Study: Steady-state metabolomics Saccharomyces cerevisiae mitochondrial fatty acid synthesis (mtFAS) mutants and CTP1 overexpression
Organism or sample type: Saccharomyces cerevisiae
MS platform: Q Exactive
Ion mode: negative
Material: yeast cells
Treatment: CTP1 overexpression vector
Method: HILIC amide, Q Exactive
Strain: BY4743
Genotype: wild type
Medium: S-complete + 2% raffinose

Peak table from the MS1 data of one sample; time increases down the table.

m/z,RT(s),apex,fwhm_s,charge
110.073,706,2.6e6,7,-
357.881,706,2.4e6,9,-
289.986,707,2.4e6,13,-
305.909,707,1.8e6,9,-
263.097,707,5.6e6,3,1
233.087,707,3.3e6,3,1
147.068,707,1.9e6,3,-
319.925,707,1.8e6,10,-
512.808,707,1.6e6,8,-
528.822,707,1.4e6,9,1
316.854,708,7.9e6,17,-
526.824,708,3.1e6,10,-
414.831,708,2.5e6,11,-
318.852,708,1.9e6,12,-
106.041,708,2.0e6,1,-
430.845,708,1.7e6,8,-
504.749,708,5.4e6,16,-
428.847,708,5.2e6,12,-
602.727,708,2.1e6,11,-
234.891,708,2.0e6,12,-
116.929,709,5.5e6,2,-
332.868,709,4.8e6,16,-
408.770,709,2.9e6,16,-
506.747,709,2.4e6,10,-
313.855,709,1.7e6,16,-
114.020,709,2.0e6,7,-
71.014,710,2.2e6,3,-
267.953,710,1.4e6,12,-
302.839,710,1.4e6,13,-
656.554,710,3.4e6,19,-
490.734,710,2.6e6,12,-
566.636,710,2.3e6,16,-
194.906,710,1.6e6,4,-
278.981,711,3.7e6,2,1
394.754,711,1.8e6,19,-
403.556,711,3.5e6,11,-
175.937,711,1.8e6,3,-
176.934,711,1.8e6,3,-
156.927,711,1.8e6,3,-
218.877,711,4.7e6,25,-
252.915,711,3.4e6,2,-
406.772,712,8.1e6,23,-
318.980,712,1.3e6,2,-
392.757,712,4.9e6,24,-
196.886,712,4.8e6,3,-
273.003,712,1.5e6,3,-
658.551,712,2.7e6,15,-
281.969,712,2.4e6,14,-
194.937,712,4.4e6,8,-
194.937,714,5.0e6,10,-
96.969,714,1.6e6,3,-
180.060,714,2.3e6,12,1
239.077,715,3.6e6,12,-
106.041,715,3.3e6,1,-
134.916,715,3.0e6,27,-
138.971,715,1.4e6,1,-
161.046,715,4.8e6,13,-
754.523,715,1.6e6,22,-
756.521,715,1.5e6,14,-
484.672,716,6.8e6,22,1
79.957,716,6.5e6,4,-
620.595,716,3.0e6,21,-
225.062,716,1.8e6,11,-
158.939,717,1.6e6,11,-
97.961,718,5.9e6,1,-
439.076,719,4.2e6,13,1
341.109,720,3.0e6,11,-
401.130,721,2.3e6,10,-
312.790,721,1.7e6,22,-
233.087,722,1.7e6,9,-
263.097,723,2.7e6,10,-
814.533,723,2.7e6,18,-
716.565,723,4.3e6,18,-
194.937,724,5.1e6,2,-
177.922,724,2.0e6,18,-
448.713,724,1.8e6,22,-
618.598,725,5.6e6,21,-
232.871,725,1.7e6,9,-
682.604,726,1.5e6,11,-
194.937,726,5.6e6,1,-
584.637,726,1.6e6,8,-
582.638,727,5.0e6,19,-
179.883,727,4.1e6,10,-
718.563,727,2.6e6,19,-
486.669,727,1.5e6,2,-
88.041,727,2.1e6,4,-
272.837,728,3.5e6,21,-
950.455,728,1.6e6,3,-
194.937,728,4.7e6,2,-
410.756,728,2.2e6,13,-
678.609,728,7.8e6,18,-
180.922,728,2.7e6,23,-
232.871,728,1.9e6,3,-
263.958,729,1.8e6,9,-
680.606,729,4.7e6,17,-
816.530,729,2.2e6,16,-
128.040,730,2.3e6,2,-
912.501,730,5.3e6,14,-
233.883,730,4.9e6,22,-
236.877,730,2.4e6,14,-
916.495,731,1.5e6,6,-
780.572,731,3.4e6,12,-
71.186,731,1.8e6,11,-
914.498,731,4.6e6,13,-
505.730,732,2.8e6,11,-
234.888,732,3.5e6,13,-
372.800,733,1.5e6,7,-
466.774,734,1.4e6,2,-
97.964,734,3.0e6,8,-
196.932,734,3.6e6,11,-
741.998,734,2.8e6,5,-
715.870,736,4.2e6,6,-
608.079,736,2.2e6,5,-
330.851,736,1.9e6,8,-
195.927,736,3.6e6,11,-
314.864,736,2.9e6,6,-
128.040,736,3.4e6,4,-
450.788,736,1.3e6,7,-
347.060,736,4.8e6,16,-
330.842,736,1.7e6,7,-
113.036,737,1.8e6,12,-
579.947,738,5.3e6,6,-
97.965,738,2.3e6,4,-
446.018,739,2.1e6,7,-
503.990,739,1.4e6,5,-
128.040,739,4.2e6,4,-
78.959,739,1.4e6,6,-
259.839,739,8.4e6,7,-
490.753,740,1.7e6,5,-
624.679,740,2.3e6,5,-
422.991,741,1.5e6,4,-
174.938,741,5.1e6,6,-
700.971,741,2.6e6,5,1
497.102,741,1.3e6,6,-
352.833,741,6.1e6,6,-
138.971,741,4.1e6,10,-
480.963,741,2.0e6,4,-
158.939,741,1.7e6,6,-
488.756,741,4.4e6,6,-
113.036,741,2.3e6,4,-
202.072,741,2.1e6,11,-
218.905,742,4.0e6,8,-
481.979,742,2.2e6,7,-
445.981,742,1.8e6,4,1
324.032,742,2.9e6,9,-
603.004,742,2.9e6,4,-
196.885,742,2.8e6,9,-
684.997,742,2.1e6,4,1
292.821,742,1.7e6,3,-
608.706,742,1.4e6,4,-
154.062,742,4.5e6,4,-
259.013,742,1.8e6,7,-
128.040,743,4.4e6,7,1
254.865,743,2.8e6,5,-
390.788,743,1.6e6,4,-
134.916,743,1.3e6,6,-
567.053,743,2.5e6,6,-
298.070,743,1.6e6,13,-
130.088,743,6.3e6,16,-
97.961,743,3.9e6,1,-
422.954,743,3.6e6,4,-
587.030,743,2.9e6,4,1
238.891,743,2.2e6,4,-
79.957,743,3.8e6,1,-
116.929,743,3.2e6,10,-
472.782,743,2.8e6,6,-
276.847,743,1.6e6,4,-
133.015,744,5.8e6,3,1
466.004,744,2.0e6,6,-
118.942,744,2.5e6,5,-
113.036,744,2.0e6,8,-
374.814,744,1.5e6,4,-
79.957,744,4.0e6,5,-
115.004,744,2.6e6,6,-
114.056,744,1.7e6,12,-
336.859,745,3.2e6,6,-
200.945,745,2.8e6,5,-
133.015,745,6.3e6,4,-
333.059,745,3.2e6,6,-
596.986,745,2.5e6,6,-
178.963,745,1.9e6,6,-
175.061,745,1.8e6,5,-
581.009,745,1.7e6,3,-
141.017,746,7.2e6,7,1
154.062,746,5.9e6,12,-
157.026,746,2.1e6,18,-
461.056,746,1.7e6,3,-
341.016,746,2.1e6,6,-
398.016,746,1.6e6,3,-
352.842,746,1.3e6,3,-
343.125,747,1.4e6,6,-
232.893,747,4.2e6,6,-
300.049,747,2.8e6,8,-
336.868,747,1.6e6,4,-
190.963,747,1.6e6,4,-
352.852,747,1.7e6,4,-
460.146,748,3.3e6,5,-
557.080,748,2.1e6,6,-
441.073,748,6.2e6,9,1
558.113,748,4.4e6,3,1
198.909,748,2.1e6,5,-
562.036,748,1.7e6,6,-
581.018,748,2.4e6,3,1
336.878,749,2.2e6,4,-
382.550,749,1.7e6,5,-
662.102,749,6.4e6,6,1
782.060,749,3.8e6,6,1
1004.219,749,3.6e6,6,-
638.031,749,3.5e6,5,-
71.016,749,1.5e6,1,-
272.000,750,2.2e6,7,-
660.013,750,1.4e6,5,-
194.937,750,2.2e6,7,-
761.082,750,2.9e6,5,-
558.123,751,4.8e6,5,1
314.905,751,4.3e6,16,-
688.173,751,3.9e6,9,-
657.022,751,3.1e6,10,-
179.063,751,3.1e6,5,-
537.063,751,1.7e6,9,-
1005.221,751,1.5e6,8,1
336.887,751,4.1e6,9,-
440.101,751,2.2e6,2,-
71.016,751,1.7e6,4,-
299.015,751,5.9e6,12,-
923.140,751,1.9e6,9,-
454.572,751,1.8e6,6,-
115.040,752,1.9e6,5,-
679.004,753,4.7e6,9,-
190.973,753,4.4e6,11,-
438.102,753,3.2e6,6,-
109.773,753,2.6e6,4,-
90.028,753,2.4e6,9,-
706.211,753,2.1e6,7,-
456.846,753,1.7e6,6,-
462.071,753,1.7e6,8,-
229.012,753,1.3e6,6,-
404.104,753,6.6e6,11,-
158.926,753,6.0e6,13,-
340.125,753,3.9e6,7,-
804.183,753,2.9e6,10,-
171.028,753,2.5e6,13,-
423.112,753,2.4e6,14,-
939.115,753,2.0e6,9,-
386.130,753,1.4e6,5,-
289.054,753,2.3e6,14,-
181.061,753,2.0e6,9,-
149.046,753,5.7e6,10,-
443.160,753,2.4e6,9,-
224.957,753,1.9e6,9,-
83.014,753,1.8e6,6,-
560.048,754,9.3e6,9,-
803.181,754,8.4e6,11,-
705.207,754,6.7e6,9,-
305.088,754,6.6e6,10,-
324.102,754,5.7e6,9,1
311.098,754,5.1e6,10,-
694.978,754,4.2e6,12,-
109.773,754,2.8e6,4,-
318.877,754,2.7e6,6,-
363.091,754,1.6e6,11,-
379.065,754,3.2e6,8,1
144.039,754,2.0e6,9,-
282.091,754,1.5e6,3,-
461.068,754,9.7e6,11,-
379.082,754,8.0e6,11,1
73.029,754,4.7e6,10,-
128.040,754,2.2e6,4,-
472.821,754,1.4e6,15,-
85.030,754,8.9e6,6,-
125.025,754,7.3e6,13,-
223.071,754,3.5e6,9,-
561.050,754,2.8e6,10,-
496.179,754,2.0e6,12,-
98.974,754,1.5e6,7,-
400.146,754,1.4e6,8,-
721.181,755,4.2e6,8,-
576.022,755,4.1e6,11,-
378.089,755,4.0e6,10,-
107.035,755,1.6e6,8,-
820.158,755,1.4e6,8,-
87.009,755,5.7e6,11,-
95.014,755,4.1e6,9,-
179.063,755,4.0e6,4,-
208.983,755,3.7e6,12,-
75.009,755,1.5e6,14,-
287.077,755,2.7e6,10,-
247.044,755,1.3e6,11,-
401.130,755,5.6e6,8,-
153.017,755,3.6e6,13,-
543.154,755,1.8e6,4,-
154.975,755,1.6e6,5,-
819.156,756,4.4e6,11,-
356.990,756,3.5e6,6,-
220.900,756,1.4e6,4,-
162.049,756,4.1e6,8,-
577.019,756,3.1e6,11,-
314.989,756,2.8e6,13,-
261.059,756,2.4e6,14,-
722.185,756,1.6e6,6,-
509.092,756,1.5e6,5,-
243.049,756,1.4e6,2,-
178.973,756,5.2e6,22,-
168.991,756,2.8e6,6,-
277.033,756,1.8e6,5,-
303.070,757,5.3e6,14,1
179.063,757,3.7e6,3,-
99.009,757,1.3e6,7,-
401.015,757,4.2e6,6,-
602.143,757,2.9e6,5,1
672.996,757,1.6e6,7,-
88.041,757,1.5e6,15,-
664.161,757,2.9e6,4,-
185.989,757,1.5e6,7,-
477.043,758,3.3e6,10,-
241.012,758,1.7e6,6,-
117.020,758,1.4e6,20,-
85.030,758,4.4e6,3,-
482.103,758,1.8e6,5,-
322.044,759,9.7e6,6,1
128.040,759,2.6e6,5,-
174.947,759,1.6e6,12,-
527.102,759,1.6e6,5,-
445.016,759,1.3e6,7,-
214.892,759,1.9e6,10,-
710.951,759,1.5e6,11,-
232.902,760,4.7e6,18,-
246.146,760,1.5e6,6,-
469.167,760,7.2e6,7,-
352.861,760,2.2e6,16,-
257.114,760,5.9e6,5,1
472.157,760,3.3e6,5,-
128.040,760,2.4e6,4,-
111.009,760,2.4e6,4,-
330.879,760,1.6e6,8,-
284.910,760,1.5e6,7,-
492.133,760,1.4e6,5,-
590.111,761,2.3e6,5,1
297.107,761,1.8e6,5,1
164.957,761,1.7e6,14,-
455.152,762,4.6e6,9,-
568.118,762,2.5e6,5,-
606.085,762,1.4e6,4,1
334.851,762,1.3e6,9,-
78.961,762,2.5e6,5,-
452.141,762,1.9e6,5,-
441.034,762,1.8e6,8,1
384.033,762,1.4e6,6,-
289.033,762,7.1e6,5,1
482.010,762,1.5e6,6,-
156.991,762,1.3e6,12,-
196.895,762,8.4e6,9,-
205.035,762,2.0e6,7,-
211.001,763,1.4e6,5,-
236.056,763,1.5e6,8,1
154.063,763,2.8e6,7,-
175.061,763,1.4e6,12,-
457.053,764,1.5e6,9,-
128.040,764,2.2e6,7,-
127.002,765,1.9e6,14,-
604.070,765,8.2e6,5,1
85.030,766,2.7e6,5,-
412.146,766,2.4e6,9,1
394.955,766,3.3e6,7,-
463.978,766,2.2e6,5,-
498.941,766,1.3e6,4,-
448.004,767,4.5e6,4,1
545.983,767,2.1e6,4,-
145.014,767,1.4e6,19,-
357.000,767,3.5e6,14,1
358.948,767,1.9e6,8,1
378.981,767,8.5e6,5,1
220.983,767,1.5e6,4,-
519.052,767,7.1e6,3,1
199.001,767,5.6e6,5,-
160.962,767,2.5e6,4,-
138.980,768,2.3e6,5,-
541.034,768,1.8e6,3,1
281.004,768,1.4e6,4,-
87.009,768,4.7e6,6,-
168.991,768,3.1e6,5,-
173.009,768,5.5e6,5,-
462.067,768,3.6e6,5,-
535.085,768,1.7e6,4,2
129.020,768,3.3e6,6,-
260.998,768,1.4e6,3,-
230.530,769,4.5e6,3,-
721.098,769,6.8e6,3,1
428.141,769,5.4e6,10,1
71.014,769,1.8e6,2,-
737.072,769,3.1e6,3,1
683.141,769,2.0e6,3,1
623.121,769,7.9e6,3,1
368.059,769,5.8e6,5,1
645.186,769,5.7e6,3,-
639.096,769,3.1e6,3,1
699.115,769,1.7e6,3,-
571.149,770,6.5e6,3,1
669.127,770,1.8e6,2,-
631.171,770,3.6e6,3,1
